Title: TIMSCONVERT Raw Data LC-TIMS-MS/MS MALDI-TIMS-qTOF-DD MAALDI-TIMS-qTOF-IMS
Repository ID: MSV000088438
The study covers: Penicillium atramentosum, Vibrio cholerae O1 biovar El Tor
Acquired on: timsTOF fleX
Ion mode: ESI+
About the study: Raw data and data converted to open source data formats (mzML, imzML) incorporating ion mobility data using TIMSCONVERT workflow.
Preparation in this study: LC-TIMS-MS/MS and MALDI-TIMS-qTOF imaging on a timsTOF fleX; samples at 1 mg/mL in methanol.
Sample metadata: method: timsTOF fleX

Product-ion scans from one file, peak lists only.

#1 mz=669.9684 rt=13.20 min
[102.068(34),115.114(31),214.158(52),214.162(38),595.384(32),667.936(34),669.959(59),669.963(45),669.967(80),669.972(100)]

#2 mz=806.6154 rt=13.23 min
[200.241(100),201.242(10)]

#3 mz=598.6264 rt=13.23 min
[598.624(57),598.628(100),598.632(41),598.635(69),598.639(30),598.643(14)]

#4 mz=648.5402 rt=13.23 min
[95.088(3),109.105(8),199.171(4),200.239(9),227.201(13),255.233(26),255.238(19),256.233(7),648.541(100),648.549(39)]

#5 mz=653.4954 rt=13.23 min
[121.104(1),142.091(1),227.206(1),228.212(1),229.207(1),607.390(2),607.398(2),608.399(1),653.500(100)]

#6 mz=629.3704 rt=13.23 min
[576.500(1),610.396(1),629.372(33),629.376(100),629.380(21)]

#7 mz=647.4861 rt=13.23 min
[355.284(26),356.289(16),419.274(17),608.426(33),645.341(31),645.349(25),645.361(35),645.554(13),647.483(47),647.491(100)]

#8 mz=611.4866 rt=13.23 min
[105.035(21),353.273(16),540.334(10),567.836(11),609.413(18),609.467(23),609.475(41),609.491(12),611.478(31),611.490(100)]

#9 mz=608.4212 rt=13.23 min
[95.088(14),149.098(15),331.285(17),353.273(13),537.301(20),537.323(38),538.312(28),538.327(16),606.463(13),608.419(100)]

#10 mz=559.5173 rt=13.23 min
[102.130(18),213.192(17),349.260(13),559.518(100)]

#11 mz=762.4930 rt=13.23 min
[707.458(39),715.961(42),722.140(59),723.465(43),727.509(38),735.176(100),738.805(44),749.829(45),750.530(44),757.473(43)]

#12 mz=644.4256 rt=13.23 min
[214.158(37),214.160(31),285.874(25),388.876(31),431.781(28),628.151(26),642.414(28),642.787(51),644.430(44),644.434(100)]

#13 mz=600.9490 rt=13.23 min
[216.137(77),231.214(69),281.188(70),301.224(69),314.894(71),328.765(69),339.891(75),522.366(100),599.069(77),600.950(77)]

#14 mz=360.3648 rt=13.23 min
[119.088(40),119.090(18),268.304(9),360.366(100)]

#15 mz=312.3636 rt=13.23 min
[312.361(28),312.364(53),312.367(100),312.373(28)]

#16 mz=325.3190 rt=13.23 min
[97.101(32),98.062(26),111.121(19),226.219(23),283.322(4),284.299(19),325.318(40),325.321(100),325.324(21)]

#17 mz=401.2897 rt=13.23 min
[100.114(7),343.159(9),401.286(29),401.289(100),401.292(44)]

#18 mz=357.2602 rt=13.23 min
[135.071(10),141.077(5),357.259(33),357.262(41),357.265(100)]

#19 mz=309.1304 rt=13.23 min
[309.127(35),309.130(30),309.136(100),309.138(27),309.177(17)]

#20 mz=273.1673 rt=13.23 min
[159.115(6),216.930(2),273.169(100)]

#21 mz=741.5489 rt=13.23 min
[111.118(42),423.305(30),467.303(32),593.446(27),675.521(39),739.711(29),741.539(100),741.544(42),741.548(82),741.556(78)]

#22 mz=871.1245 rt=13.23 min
[99.082(40),99.084(54),100.088(34),117.093(100),117.095(62),175.135(81),868.927(34),871.117(35),871.122(42),871.127(53)]

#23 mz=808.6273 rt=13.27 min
[200.239(100),201.246(31),806.626(5)]

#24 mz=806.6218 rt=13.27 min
[199.187(4),200.239(100),201.242(17),202.243(4)]

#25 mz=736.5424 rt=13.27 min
[128.146(15),130.161(100),131.165(4),736.547(2)]

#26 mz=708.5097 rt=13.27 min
[100.077(9),101.072(31),101.074(52),102.092(29),102.093(40),102.127(18),102.129(100),102.130(55),103.132(33),103.134(32)]

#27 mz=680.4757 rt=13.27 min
[185.154(58),607.390(42),663.451(58),663.459(44),664.457(48),680.480(100)]

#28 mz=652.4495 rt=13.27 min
[97.104(13),227.204(14),537.308(18),607.398(100),608.403(18),608.426(18),609.397(30),612.366(6),652.450(62),652.458(57)]

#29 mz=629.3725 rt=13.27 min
[629.344(1),629.348(1),629.376(100),629.380(63),629.407(2)]

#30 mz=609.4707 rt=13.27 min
[255.235(2),521.427(2),535.087(2),537.319(2),607.398(2),607.526(2),609.471(100)]

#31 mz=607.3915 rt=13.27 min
[255.233(20),467.245(9),537.315(38),537.323(26),538.309(16),538.323(28),540.316(9),605.479(6),607.390(94),607.398(100)]

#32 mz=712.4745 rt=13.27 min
[333.908(24),342.709(22),425.320(22),603.886(23),688.836(22),705.153(26),710.521(28),712.473(49),712.477(32),712.481(100)]

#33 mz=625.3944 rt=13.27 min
[105.049(2),623.376(16),623.419(9),625.390(29),625.398(100),625.402(31)]

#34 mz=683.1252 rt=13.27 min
[97.104(81),209.130(94),281.188(88),373.268(77),650.921(79),664.453(100),664.689(100),664.938(80),665.439(81),681.411(80)]

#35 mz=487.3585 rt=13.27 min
[121.102(20),147.080(17),222.147(11),359.206(17),401.143(10),485.392(15),487.358(42),487.361(77),487.365(100)]

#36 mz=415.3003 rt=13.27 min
[97.066(19),131.075(19),415.300(80),415.306(100)]

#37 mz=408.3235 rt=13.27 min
[198.147(3),198.155(11),211.183(18),211.185(9),212.187(7),278.151(7),408.322(35),408.325(100),408.328(50)]

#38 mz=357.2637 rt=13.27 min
[100.114(8),357.262(100),357.268(51)]

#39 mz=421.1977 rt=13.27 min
[165.078(100),209.782(18)]

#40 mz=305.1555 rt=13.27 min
[304.698(2),305.153(40),305.156(34),305.159(68),305.161(100),305.164(31),305.170(17)]

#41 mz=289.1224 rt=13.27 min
[288.960(8),289.127(48),289.129(100)]

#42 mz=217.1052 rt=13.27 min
[104.051(20),217.105(100),217.107(32)]

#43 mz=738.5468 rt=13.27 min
[130.159(16),130.161(100),130.163(31),131.162(4),131.163(11),131.165(9),131.167(3),736.543(3)]

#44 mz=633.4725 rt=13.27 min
[95.087(80),123.123(35),489.359(17),629.376(19),630.371(53),631.387(70),631.478(52),631.502(90),633.474(100)]

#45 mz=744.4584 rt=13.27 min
[105.070(54),173.171(59),372.715(65),482.666(59),537.337(75),741.806(50),741.974(62),742.495(62),744.460(57),744.464(100)]

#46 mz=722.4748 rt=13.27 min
[99.118(16),209.128(15),214.155(33),632.424(16),714.043(16),720.493(74),720.501(42),720.828(78),722.467(37),722.479(100)]

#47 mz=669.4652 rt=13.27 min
[115.116(49),117.093(74),117.095(84),173.154(51),214.160(50),533.370(53),669.456(100),669.464(80),669.469(99),669.473(51)]

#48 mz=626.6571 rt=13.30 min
[134.099(6),623.526(3),626.651(17),626.655(26),626.659(28),626.663(100)]

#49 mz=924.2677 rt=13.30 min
[149.046(64),223.069(61),356.065(51),371.109(100),445.116(53),447.122(47),577.122(56),889.247(58),924.259(46),924.268(69)]

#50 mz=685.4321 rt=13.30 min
[105.072(24),120.085(22),201.168(22),269.180(18),667.614(26),667.622(43),667.638(17),668.614(26),685.431(58),685.439(100)]

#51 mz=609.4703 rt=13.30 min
[537.315(2),609.475(100)]

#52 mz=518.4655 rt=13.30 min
[97.102(3),100.115(35),198.151(14),211.183(4),402.705(9),518.458(30),518.465(100),518.469(32),518.472(37)]

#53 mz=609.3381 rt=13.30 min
[219.133(7),607.324(9),609.343(100)]

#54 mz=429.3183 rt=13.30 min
[100.076(18),371.155(3),429.315(31),429.319(42),429.322(100)]

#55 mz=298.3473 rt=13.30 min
[186.224(11),283.269(7),298.348(100),298.351(50)]

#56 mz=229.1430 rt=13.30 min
[229.140(38),229.142(100),229.144(67),229.147(52),229.168(2)]

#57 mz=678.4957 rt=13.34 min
[99.120(18),151.117(11),211.095(21),327.236(13),408.248(10),505.358(13),522.359(14),611.521(13),676.536(11),678.498(100)]

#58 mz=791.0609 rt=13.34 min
[102.069(38),105.074(36),115.111(40),131.105(63),315.222(41),326.776(32),498.003(40),771.169(31),791.065(100),791.070(32)]

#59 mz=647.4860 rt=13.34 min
[123.119(31),133.105(34),353.271(44),391.248(36),597.472(37),647.479(32),647.483(96),647.487(100),647.491(42),647.495(44)]

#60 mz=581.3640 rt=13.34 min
[295.155(8),579.421(15),581.371(100)]

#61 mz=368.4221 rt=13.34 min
[368.086(1),368.284(1),368.387(5),368.429(100),368.681(2)]

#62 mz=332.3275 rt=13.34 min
[117.072(47),119.090(100),128.146(19),240.268(94),240.273(30),241.271(74)]

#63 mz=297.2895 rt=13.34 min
[102.129(100),125.135(60),186.226(52),297.290(81),297.293(39)]

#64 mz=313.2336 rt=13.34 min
[313.231(100),313.236(49),313.242(22),313.264(4)]

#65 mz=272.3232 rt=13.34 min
[101.119(11),103.132(10),115.131(11),186.215(11),187.228(45),188.235(11),272.324(100)]

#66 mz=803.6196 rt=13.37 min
[133.087(25),134.092(25),158.965(30),277.980(32),293.174(34),315.110(23),803.617(82),803.622(77),803.626(100),803.631(69)]

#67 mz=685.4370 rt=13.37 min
[105.070(13),108.084(5),118.078(6),121.104(4),131.091(4),159.117(5),393.286(5),667.614(19),668.618(14),685.439(100)]

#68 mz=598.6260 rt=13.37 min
[598.632(100),598.782(1),598.883(1)]

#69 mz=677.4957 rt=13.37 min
[133.089(18),145.090(14),150.977(8),492.345(19),521.341(11),675.501(10),675.513(30),675.521(65),677.490(47),677.502(100)]

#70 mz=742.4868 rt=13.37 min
[115.114(53),407.285(77),740.171(76),740.180(81),740.184(93),740.511(73),740.515(84),740.739(74),740.842(100),742.495(88)]

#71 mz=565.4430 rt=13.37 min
[279.178(1),551.247(2),563.540(2),565.440(30),565.444(47),565.448(100),565.451(26)]

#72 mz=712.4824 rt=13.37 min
[115.114(32),692.799(34),710.488(27),710.513(27),710.829(43),712.473(24),712.477(43),712.481(62),712.486(24),712.490(100)]

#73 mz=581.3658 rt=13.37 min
[105.070(31),113.055(24),501.380(8),579.414(8),581.367(14),581.371(100),581.374(48)]

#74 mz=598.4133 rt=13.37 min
[115.114(37),185.139(26),214.160(47),243.179(38),272.198(28),596.418(50),596.422(100),596.426(28),598.411(28),598.419(41)]

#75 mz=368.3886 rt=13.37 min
[200.241(4),201.242(4),228.107(1),324.333(1),366.372(1),368.387(37),368.390(100),368.393(94)]

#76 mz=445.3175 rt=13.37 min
[149.055(1),173.119(3),330.127(3),403.041(3),405.017(1),445.319(100)]

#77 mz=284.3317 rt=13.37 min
[284.294(26),284.297(15),284.326(33),284.331(36),284.334(37),284.337(100),284.339(32)]

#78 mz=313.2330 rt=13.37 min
[313.236(100),313.239(35),313.242(34)]

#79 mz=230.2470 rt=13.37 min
[99.120(11),170.191(14),212.243(13),230.251(100)]

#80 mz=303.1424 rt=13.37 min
[273.096(93),303.139(100),303.144(100),303.147(41)]

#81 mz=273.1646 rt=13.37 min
[272.154(3),273.166(46),273.169(100),273.172(55),273.174(26),273.216(1)]

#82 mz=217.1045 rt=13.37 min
[172.080(7),217.105(32),217.107(100)]

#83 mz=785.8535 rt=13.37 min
[101.095(19),113.134(26),115.111(23),115.116(31),117.091(35),133.091(28),783.868(44),783.877(27),784.196(81),785.851(100)]

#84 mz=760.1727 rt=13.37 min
[115.113(85),616.789(70),736.826(56),741.457(62),747.740(58),752.727(51),756.503(53),757.538(54),758.486(53),758.517(100)]

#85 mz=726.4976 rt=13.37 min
[115.114(25),724.528(40),726.499(100)]

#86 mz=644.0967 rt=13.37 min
[173.158(46),214.158(48),243.177(56),272.201(32),627.914(28),641.930(29),642.414(41),642.418(100),642.454(41),644.097(51)]

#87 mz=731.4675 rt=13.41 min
[99.082(29),663.472(38),663.484(100),664.477(13),664.494(16),665.496(19)]

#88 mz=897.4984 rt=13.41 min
[113.062(20),115.079(24),147.105(17),388.284(16),857.547(16),878.245(19),897.489(20),897.494(41),897.498(100),897.503(88)]

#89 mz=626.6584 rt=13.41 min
[97.105(5),534.601(1),626.655(17),626.659(20),626.663(100),626.667(19)]

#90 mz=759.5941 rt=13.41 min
[96.919(9),233.913(7),255.265(8),683.471(7),757.655(11),759.588(26),759.592(28),759.597(100),759.601(31),759.605(53)]

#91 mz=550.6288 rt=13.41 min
[550.632(100)]

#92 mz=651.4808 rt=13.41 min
[99.085(38),101.068(34),123.125(30),209.116(36),351.286(30),649.446(45),649.483(37),649.499(55),649.507(34),651.482(100)]

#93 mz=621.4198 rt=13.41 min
[107.087(8),133.089(16),221.140(7),595.323(8),603.408(7),603.420(11),619.405(12),619.437(14),619.444(19),621.424(100)]

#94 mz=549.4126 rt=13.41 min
[127.114(8),165.094(4),240.202(8),241.227(5),275.205(5),493.345(3),502.386(5),549.412(24),549.416(100),549.420(35)]

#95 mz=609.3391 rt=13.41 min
[107.049(3),158.965(2),607.316(3),609.339(38),609.343(90),609.347(100)]

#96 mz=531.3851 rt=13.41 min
[110.100(15),114.130(11),133.087(16),303.235(13),403.235(14),515.340(22),515.357(20),516.370(15),531.383(60),531.390(100)]

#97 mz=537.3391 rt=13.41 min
[95.048(5),112.054(4),127.039(4),156.080(4),171.064(8),184.108(4),342.211(3),537.337(36),537.341(43),537.345(100)]

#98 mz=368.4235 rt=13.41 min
[128.144(6),368.423(21),368.426(100)]

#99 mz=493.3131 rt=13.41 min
[155.071(8),171.068(2),261.151(2),321.210(3),433.313(1),493.313(22),493.317(100)]

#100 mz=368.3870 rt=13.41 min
[117.149(9),200.241(25),327.208(15),368.387(35),368.390(100)]
